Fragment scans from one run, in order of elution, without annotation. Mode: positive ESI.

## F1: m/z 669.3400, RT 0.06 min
181.122 : 1497, 295.277 : 9922, 339.938 : 3403, 370.656 : 1812, 484.450 : 1256, 606.769 : 1479, 610.059 : 1169, 645.857 : 1263, 651.578 : 5005, 652.418 : 10000

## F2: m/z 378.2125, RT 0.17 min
96.988 : 6919, 98.892 : 4927, 101.075 : 3301, 113.066 : 4932, 114.978 : 3350, 123.020 : 4346, 315.271 : 3279, 333.169 : 4014, 360.194 : 6685, 361.112 : 10000

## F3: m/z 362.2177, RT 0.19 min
97.105 : 2238, 123.061 : 2773, 157.017 : 2876, 215.081 : 2319, 232.186 : 2394, 292.153 : 2103, 299.343 : 2969, 316.993 : 7832, 344.276 : 5249, 345.176 : 10000

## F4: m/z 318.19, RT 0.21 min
96.950 : 1852, 99.076 : 2693, 111.028 : 1605, 113.109 : 2764, 157.105 : 3398, 215.192 : 1472, 273.140 : 2096, 283.124 : 1573, 300.266 : 1499, 301.127 : 10000

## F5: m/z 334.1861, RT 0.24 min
101.117 : 4934, 113.114 : 7124, 171.084 : 5034, 204.176 : 4670, 261.859 : 4724, 266.865 : 4211, 270.933 : 6543, 289.206 : 5737, 316.103 : 8135, 317.015 : 10000

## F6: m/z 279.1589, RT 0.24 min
98.984 : 1980, 120.962 : 674, 139.980 : 709, 149.024 : 10000, 180.935 : 912, 185.964 : 655, 198.910 : 2170, 271.137 : 678, 275.156 : 759, 279.157 : 1851

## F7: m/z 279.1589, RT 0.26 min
148.999 : 1831, 203.804 : 363, 205.048 : 10000, 219.193 : 527, 261.168 : 1536

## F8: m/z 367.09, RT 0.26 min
97.101 : 9632, 105.919 : 4016, 147.118 : 5629, 159.119 : 5559, 186.979 : 4736, 227.829 : 4957, 263.238 : 5073, 349.207 : 5307, 349.351 : 10000

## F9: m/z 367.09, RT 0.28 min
123.050 : 443, 275.294 : 385, 307.350 : 547, 309.038 : 10000, 322.977 : 458, 331.357 : 646, 332.248 : 352, 340.089 : 3511, 349.299 : 2703, 350.224 : 809

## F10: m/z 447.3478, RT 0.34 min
85.117 : 2734, 141.169 : 6821, 148.944 : 724, 289.138 : 10000, 307.187 : 4097, 384.140 : 1960, 402.239 : 2253, 429.222 : 1633, 430.216 : 1261, 431.096 : 2019

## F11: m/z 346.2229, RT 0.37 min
113.122 : 1539, 137.132 : 1488, 216.214 : 3474, 227.132 : 1584, 265.289 : 2998, 271.076 : 1610, 283.060 : 10000, 301.233 : 8618, 328.082 : 6758, 329.119 : 7876

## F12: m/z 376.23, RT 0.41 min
99.060 : 2163, 157.010 : 2037, 183.058 : 2009, 246.209 : 2947, 273.150 : 2042, 295.318 : 2161, 313.116 : 8853, 331.101 : 10000, 358.354 : 3110, 359.170 : 6245

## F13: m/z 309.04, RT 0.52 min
99.020 : 1460, 169.160 : 1273, 233.190 : 1175, 249.190 : 2059, 251.226 : 1926, 273.219 : 1758, 281.249 : 1461, 290.352 : 1174, 291.190 : 10000, 292.163 : 1967

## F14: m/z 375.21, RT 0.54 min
123.098 : 1838, 270.265 : 3225, 275.117 : 2397, 312.368 : 2549, 315.030 : 3135, 330.277 : 3872, 331.139 : 2144, 340.103 : 2402, 357.164 : 10000, 358.268 : 6836

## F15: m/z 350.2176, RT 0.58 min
164.963 : 1663, 181.106 : 1438, 227.114 : 2457, 265.114 : 1343, 276.037 : 2150, 287.227 : 2278, 305.241 : 1864, 308.186 : 1550, 332.146 : 10000, 333.230 : 6914

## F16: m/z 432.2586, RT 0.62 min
275.185 : 4397, 289.214 : 4612, 313.219 : 3882, 370.350 : 4290, 373.082 : 3533, 375.217 : 3691, 388.285 : 5571, 389.122 : 4177, 415.306 : 10000, 416.205 : 7261

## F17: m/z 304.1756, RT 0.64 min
95.115 : 624, 99.030 : 1443, 111.069 : 1276, 113.103 : 1125, 127.106 : 646, 241.265 : 1177, 259.190 : 2629, 269.275 : 1913, 286.186 : 2491, 287.158 : 10000

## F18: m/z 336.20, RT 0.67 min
99.135 : 1194, 112.919 : 1514, 161.188 : 1453, 162.138 : 1299, 228.835 : 1272, 270.070 : 1882, 291.243 : 2184, 301.158 : 2253, 318.152 : 10000, 319.255 : 4963

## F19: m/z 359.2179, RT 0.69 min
207.097 : 1660, 255.886 : 1847, 256.976 : 1545, 261.068 : 2637, 295.149 : 3428, 295.908 : 2184, 315.160 : 2051, 331.228 : 2164, 341.259 : 10000, 342.212 : 4580

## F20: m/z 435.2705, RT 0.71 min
157.050 : 1467, 232.110 : 1411, 306.252 : 2305, 351.091 : 1388, 389.457 : 1364, 391.216 : 7466, 395.060 : 1527, 401.212 : 2258, 418.075 : 3364, 419.161 : 10000

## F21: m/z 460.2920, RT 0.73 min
155.180 : 3428, 289.258 : 5786, 303.242 : 4189, 321.304 : 2727, 363.053 : 4094, 398.174 : 5986, 426.357 : 3308, 433.356 : 2844, 443.082 : 10000, 444.311 : 9053

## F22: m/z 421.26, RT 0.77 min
115.107 : 1454, 155.140 : 3416, 205.182 : 1350, 291.001 : 1317, 323.304 : 2213, 331.029 : 1464, 357.885 : 1724, 376.395 : 4104, 403.048 : 10000, 404.053 : 5317

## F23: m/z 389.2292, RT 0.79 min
169.114 : 2012, 291.129 : 5132, 313.152 : 2394, 326.270 : 2139, 329.084 : 4497, 353.308 : 2903, 359.241 : 2510, 362.004 : 2362, 371.276 : 7422, 372.301 : 10000

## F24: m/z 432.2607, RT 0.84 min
97.114 : 754, 113.141 : 730, 123.057 : 768, 322.991 : 618, 369.317 : 1125, 381.235 : 661, 387.250 : 1759, 397.276 : 1159, 414.249 : 1215, 415.246 : 10000

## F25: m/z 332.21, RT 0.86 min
99.038 : 784, 123.153 : 865, 139.026 : 684, 157.107 : 1199, 225.067 : 757, 269.285 : 1388, 287.081 : 1987, 297.073 : 2849, 314.285 : 2534, 315.163 : 10000

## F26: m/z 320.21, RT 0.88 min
99.105 : 2012, 156.998 : 1034, 171.136 : 1033, 203.129 : 1065, 245.247 : 1802, 253.138 : 1005, 257.154 : 2015, 275.330 : 2460, 285.225 : 3606, 303.211 : 10000

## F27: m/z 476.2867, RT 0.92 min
273.309 : 2072, 316.679 : 2377, 357.193 : 2064, 379.127 : 2876, 382.061 : 2173, 385.197 : 2245, 416.967 : 2329, 442.309 : 4790, 459.322 : 10000, 460.335 : 3274

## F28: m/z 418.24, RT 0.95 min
123.120 : 1356, 137.182 : 1229, 191.200 : 1276, 288.263 : 1359, 337.253 : 1350, 343.200 : 1240, 373.299 : 2012, 383.135 : 2749, 400.289 : 2949, 401.247 : 10000

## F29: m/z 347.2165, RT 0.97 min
113.012 : 1311, 139.168 : 997, 228.944 : 1011, 271.169 : 847, 284.964 : 996, 303.092 : 2563, 313.289 : 1859, 330.294 : 2888, 331.291 : 10000, 333.343 : 977

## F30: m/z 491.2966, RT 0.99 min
300.323 : 1786, 371.231 : 1749, 377.236 : 1593, 386.323 : 1992, 393.117 : 2808, 403.251 : 1982, 417.259 : 2556, 455.477 : 1704, 473.239 : 10000, 474.235 : 6670

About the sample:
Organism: Homo sapiens
Acquired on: LTQ Orbitrap Velos
Treatment: mock infection
Extract: MPLEx chloroform phase (lipids)
Time: 36 h
Method: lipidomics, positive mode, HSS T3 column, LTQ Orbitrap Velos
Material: primary human microvascular endothelial cells
Study: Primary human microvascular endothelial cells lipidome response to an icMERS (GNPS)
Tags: omics, lipidomics, MERS-CoV
Accession: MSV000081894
